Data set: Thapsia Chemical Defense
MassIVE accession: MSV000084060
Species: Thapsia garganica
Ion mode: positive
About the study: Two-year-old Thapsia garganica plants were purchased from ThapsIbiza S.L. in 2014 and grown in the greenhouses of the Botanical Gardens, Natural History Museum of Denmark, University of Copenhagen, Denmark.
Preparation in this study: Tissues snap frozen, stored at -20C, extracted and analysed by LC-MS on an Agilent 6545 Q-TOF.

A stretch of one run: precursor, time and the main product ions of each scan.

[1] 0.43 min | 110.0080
peaks = [(51.1963, 1.00)]

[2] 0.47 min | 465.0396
peaks = [(94.9295, 0.04), (122.9237, 0.41), (123.0483, 0.03), (136.9396, 0.05), (148.9403, 0.05), (166.9500, 0.06), (196.9619, 0.08), (378.8647, 0.03), (381.0790, 1.00), (381.1620, 0.02), (382.0866, 0.09), (419.0313, 0.03)]

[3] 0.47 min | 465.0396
peaks = [(122.9249, 0.67), (123.0523, 0.32), (136.9424, 0.62), (136.9873, 0.04), (299.0209, 1.00), (299.0700, 0.13), (299.1007, 0.09)]

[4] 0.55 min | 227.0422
peaks = [(43.0528, 0.85), (56.9635, 0.15), (107.0588, 1.00), (107.1130, 0.03)]

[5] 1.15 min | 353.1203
peaks = [(93.0684, 1.00), (93.1079, 0.09), (135.0430, 0.35), (135.0666, 0.08), (172.9313, 0.16), (172.9530, 0.04), (176.9521, 0.55), (180.9224, 0.06)]

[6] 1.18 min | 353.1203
peaks = [(160.9911, 0.16), (232.8493, 1.00), (232.8992, 0.06), (232.9306, 0.06), (322.3713, 0.03)]

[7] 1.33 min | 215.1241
peaks = [(56.0571, 0.11), (95.8899, 0.02), (96.9586, 0.02), (114.9668, 0.04), (125.9552, 0.11), (126.9687, 0.02), (127.0745, 0.11), (127.9753, 0.03), (131.9292, 0.03), (142.9644, 0.05), (143.9693, 0.06), (153.0908, 0.04), (183.0836, 0.03), (215.1252, 1.00)]

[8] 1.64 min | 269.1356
peaks = [(41.0371, 1.00), (77.0365, 0.11), (83.0154, 0.27), (85.0518, 0.28), (85.1113, 0.12), (109.0135, 0.26), (187.0507, 0.60), (187.1159, 0.03)]

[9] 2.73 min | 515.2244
peaks = [(83.0093, 0.37), (83.0266, 0.05), (111.0040, 0.10), (111.0407, 0.18), (157.1013, 0.09), (158.1026, 0.08), (179.0811, 0.68), (249.0875, 0.62), (250.0897, 0.13), (267.1001, 0.20), (327.1573, 1.00), (355.1537, 0.21), (485.7312, 0.08), (515.2277, 0.09)]

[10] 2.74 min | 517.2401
peaks = [(83.0094, 0.10), (111.0413, 0.47), (179.0826, 0.40), (239.1023, 0.08), (249.0880, 0.45), (267.0993, 0.14), (267.1328, 0.11), (267.1575, 0.03), (327.1562, 1.00), (328.1611, 0.05), (341.1718, 0.04), (355.1508, 0.06), (415.1718, 0.08), (517.2411, 0.07)]

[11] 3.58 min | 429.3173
peaks = [(158.0952, 0.07), (187.0763, 0.12), (261.1294, 0.13), (261.8353, 0.20), (261.9064, 0.01), (268.1623, 0.05), (429.3189, 1.00)]

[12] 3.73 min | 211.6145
peaks = [(40.9685, 0.62), (43.0539, 1.00), (54.9465, 0.15), (54.9849, 0.40), (56.9642, 0.43), (67.0533, 0.53), (81.0000, 0.53), (81.0949, 0.08), (82.9788, 0.24), (95.0155, 0.17), (107.0149, 0.55), (107.0449, 0.06), (110.9748, 0.27), (119.0150, 0.71)]

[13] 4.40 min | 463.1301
peaks = [(73.0460, 0.10), (133.0124, 0.02), (149.0443, 0.17), (207.0315, 0.26), (223.0628, 0.65), (223.1207, 0.02), (224.0638, 0.03), (266.9991, 0.10), (281.0509, 1.00), (281.1318, 0.03), (282.0512, 0.04), (297.0805, 0.06), (341.0175, 0.04), (355.0688, 0.20)]

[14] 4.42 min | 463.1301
peaks = [(73.0462, 0.18), (149.0442, 0.21), (207.0312, 0.39), (223.0633, 0.88), (223.1381, 0.03), (224.0607, 0.02), (266.9985, 0.19), (281.0509, 1.00), (281.1333, 0.03), (282.0500, 0.04), (297.0817, 0.05), (341.0167, 0.08), (355.0684, 0.35), (356.0697, 0.03)]

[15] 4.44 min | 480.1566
peaks = [(149.0446, 0.27), (167.0555, 0.18), (207.0316, 0.06), (223.0633, 1.00), (224.0648, 0.05), (281.0506, 0.35), (297.0820, 0.84), (298.0824, 0.05), (355.0701, 0.19), (371.1004, 0.66), (372.0995, 0.07), (429.0875, 0.08), (445.1195, 0.16), (463.1316, 0.04)]

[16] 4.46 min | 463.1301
peaks = [(73.0469, 0.13), (149.0438, 0.13), (190.9982, 0.04), (207.0320, 0.35), (223.0634, 0.76), (223.1196, 0.03), (265.0169, 0.03), (266.9993, 0.22), (281.0504, 1.00), (281.1351, 0.03), (282.0509, 0.10), (297.0817, 0.05), (341.0177, 0.07), (355.0681, 0.27)]

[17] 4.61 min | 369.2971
peaks = [(75.5784, 0.25), (106.0715, 0.24), (180.2328, 1.00), (180.3061, 0.03), (369.3011, 0.07)]

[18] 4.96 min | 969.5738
peaks = [(186.2204, 0.10), (405.1343, 0.13), (659.3624, 0.35), (660.3644, 0.10), (731.3843, 0.11), (749.4294, 0.11), (787.4439, 0.20), (842.4962, 0.13), (843.4728, 0.67), (844.4761, 0.14), (883.5012, 0.71), (923.5323, 1.00), (951.5670, 0.13), (969.5732, 0.64)]

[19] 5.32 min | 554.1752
peaks = [(73.0470, 0.10), (207.0317, 0.08), (223.0634, 0.60), (266.9994, 0.14), (281.0508, 0.28), (297.0834, 0.07), (341.0184, 0.06), (355.0703, 1.00), (355.1609, 0.03), (356.0691, 0.07), (371.1014, 0.41), (429.0878, 0.05)]

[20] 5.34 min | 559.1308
peaks = [(73.0448, 0.35), (148.0462, 0.13), (247.2909, 0.16), (257.1556, 0.15), (323.2235, 0.86), (323.2905, 0.04), (324.2293, 0.62), (324.3526, 0.03), (352.0041, 0.04), (393.6872, 0.12), (393.7256, 0.03), (513.6525, 0.17), (555.8516, 0.16), (559.1270, 1.00)]

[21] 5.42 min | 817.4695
peaks = [(485.2357, 0.05), (619.3417, 0.04), (634.3677, 0.49), (662.3623, 0.06), (663.3715, 0.63), (673.8074, 0.04), (674.4000, 1.00), (675.3989, 0.09), (703.4036, 0.23), (704.4031, 0.04), (719.3961, 0.25), (771.4647, 0.09), (772.4660, 0.05), (817.4686, 0.59)]

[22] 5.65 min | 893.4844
peaks = [(101.0189, 0.02), (130.1588, 0.03), (186.1806, 0.02), (186.2218, 0.59), (187.2231, 0.03), (235.1308, 0.04), (453.2104, 0.02), (487.0241, 0.02), (519.2912, 0.02), (595.3812, 0.02), (615.2603, 0.03), (681.3467, 0.17), (731.4307, 0.05), (893.4846, 1.00)]

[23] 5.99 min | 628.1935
peaks = [(73.0464, 0.04), (149.0444, 0.04), (207.0321, 0.03), (223.0637, 0.37), (266.9997, 0.08), (281.0512, 0.11), (297.0817, 0.08), (341.0185, 0.10), (355.0704, 1.00), (356.0711, 0.07), (371.1020, 0.74), (372.1031, 0.06), (429.0893, 0.15), (445.1216, 0.12)]

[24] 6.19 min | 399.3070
peaks = [(67.0136, 0.94), (67.0441, 0.05), (124.0851, 0.40), (148.1169, 1.00), (217.1048, 0.58), (217.1843, 0.03), (256.2018, 0.09)]

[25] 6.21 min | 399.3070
peaks = [(60.0450, 1.00), (60.0754, 0.06), (164.1705, 0.15), (399.3017, 0.52)]

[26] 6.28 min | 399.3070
peaks = [(57.0686, 0.70), (69.0313, 0.31), (69.0480, 0.06), (220.1204, 0.03), (389.8753, 0.15), (397.0568, 0.13), (399.3064, 1.00)]

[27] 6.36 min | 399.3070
peaks = [(306.2846, 0.59), (353.2301, 0.12), (378.1265, 0.46), (378.2073, 0.03), (399.3079, 1.00)]

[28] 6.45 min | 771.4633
peaks = [(81.0683, 0.05), (91.0529, 0.08), (149.1307, 0.01), (309.2053, 0.01), (309.2384, 0.04), (493.2418, 0.30), (493.3241, 0.01), (494.2406, 0.01), (519.2960, 0.14), (519.4880, 0.01), (520.2843, 0.01), (520.5021, 0.02), (715.3811, 0.01), (771.4673, 1.00)]

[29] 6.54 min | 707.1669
peaks = [(59.0472, 0.01), (69.9788, 0.01), (261.1499, 0.03), (300.0833, 0.01), (360.0713, 0.01), (432.1152, 0.02), (703.6417, 0.01), (707.1696, 1.00)]

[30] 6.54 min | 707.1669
peaks = [(73.0461, 0.17), (274.7268, 0.02), (332.2749, 0.01), (342.0209, 0.01), (344.0242, 0.13), (344.0624, 0.02), (347.2996, 0.05), (464.4836, 0.04), (497.3128, 0.08), (575.9924, 0.10), (703.8707, 0.04), (703.9171, 0.01), (704.7600, 0.01), (707.1690, 1.00)]

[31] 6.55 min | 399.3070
peaks = [(41.0372, 1.00), (41.0608, 0.08), (279.7441, 0.13), (330.0529, 0.10), (346.2066, 0.22), (399.3076, 0.11)]

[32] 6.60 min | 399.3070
peaks = [(156.1591, 0.07), (399.3110, 1.00)]

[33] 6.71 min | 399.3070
peaks = [(154.0333, 0.11), (234.8019, 0.20), (399.3069, 1.00)]

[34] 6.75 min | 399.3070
peaks = [(115.0703, 0.35), (231.1891, 0.33), (399.3040, 1.00)]

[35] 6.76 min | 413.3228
peaks = [(123.1203, 1.00)]

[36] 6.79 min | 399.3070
peaks = [(73.0625, 1.00), (173.5058, 0.05), (399.3076, 0.51)]

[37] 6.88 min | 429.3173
peaks = [(310.9406, 0.26), (429.3165, 1.00)]

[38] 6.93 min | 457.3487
peaks = [(427.0974, 0.19), (457.3493, 1.00)]

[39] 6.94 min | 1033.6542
peaks = [(102.0913, 0.05), (801.1658, 0.04), (865.5144, 0.04), (866.5438, 0.04), (906.5912, 0.05), (947.5903, 0.15), (958.8455, 0.03), (987.5995, 0.12), (988.6155, 0.07), (989.6752, 0.06), (999.5643, 0.04), (1009.2534, 0.04), (1015.6360, 0.13), (1033.6552, 1.00)]

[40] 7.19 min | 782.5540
peaks = [(59.0588, 0.06), (60.0440, 0.69), (60.0739, 0.02), (60.0843, 0.02), (87.0422, 0.03), (101.0728, 0.25), (102.0912, 1.00), (102.1258, 0.10), (187.2224, 0.06), (545.3758, 0.03)]

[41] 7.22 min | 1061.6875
peaks = [(263.1279, 0.10), (783.4692, 0.13), (851.5346, 0.11), (917.5650, 0.10), (933.6066, 0.24), (934.6171, 0.14), (935.5861, 0.90), (973.6388, 0.11), (974.6462, 0.15), (975.6185, 0.40), (991.6497, 0.15), (1015.6500, 0.85), (1043.6842, 0.37), (1061.6912, 1.00)]

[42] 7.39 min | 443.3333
peaks = [(113.0590, 0.19), (443.3337, 1.00)]

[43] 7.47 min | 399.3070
peaks = [(75.4197, 1.00)]

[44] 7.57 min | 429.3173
peaks = [(51.9699, 0.09), (261.1296, 0.13), (316.8486, 0.11), (316.8761, 0.03), (421.9439, 0.07), (429.3188, 1.00)]

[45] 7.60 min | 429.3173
peaks = [(109.9671, 0.01), (147.1719, 0.01), (147.8780, 0.23), (238.0389, 0.22), (429.3197, 1.00)]

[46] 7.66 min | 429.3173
peaks = [(375.0840, 0.10), (429.3178, 1.00)]

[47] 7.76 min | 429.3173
peaks = [(426.8216, 0.10), (429.3219, 1.00)]

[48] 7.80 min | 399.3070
peaks = [(292.8699, 0.26), (342.8968, 1.00), (399.3069, 0.58)]

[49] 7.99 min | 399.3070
peaks = [(43.0539, 1.00), (43.0857, 0.04), (56.7441, 0.06), (148.0551, 0.22), (326.6731, 0.06)]

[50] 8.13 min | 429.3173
peaks = [(109.7760, 0.41), (429.3123, 1.00)]

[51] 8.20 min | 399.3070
peaks = [(73.0289, 1.00), (73.0467, 0.15), (125.8840, 0.11), (217.1026, 0.26)]

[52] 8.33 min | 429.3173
peaks = [(427.0695, 0.16), (429.3229, 1.00)]

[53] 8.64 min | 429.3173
peaks = [(155.9434, 0.44), (255.7249, 0.14), (255.7635, 0.03), (429.3175, 1.00)]

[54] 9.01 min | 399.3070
peaks = [(169.0545, 0.29), (373.8989, 0.54), (397.4035, 1.00)]

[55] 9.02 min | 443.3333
peaks = [(353.8817, 1.00), (416.2704, 0.86)]

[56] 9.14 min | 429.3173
peaks = [(155.0690, 0.71), (229.7518, 0.15), (429.3224, 1.00)]

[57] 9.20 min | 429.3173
peaks = [(429.3197, 1.00)]

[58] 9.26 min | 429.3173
peaks = [(64.9166, 0.08), (144.0949, 1.00), (144.1568, 0.09), (165.0926, 0.09), (429.3220, 0.83)]

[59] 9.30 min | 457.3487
peaks = [(311.1802, 0.21), (457.3500, 1.00)]

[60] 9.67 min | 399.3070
peaks = [(79.3193, 0.10), (353.2254, 1.00), (399.3064, 0.86)]

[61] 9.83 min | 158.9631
peaks = [(126.9736, 1.00), (141.4845, 0.58), (141.6161, 0.36)]

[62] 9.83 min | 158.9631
peaks = [(44.0492, 1.00), (44.0747, 0.08), (61.7376, 0.12)]
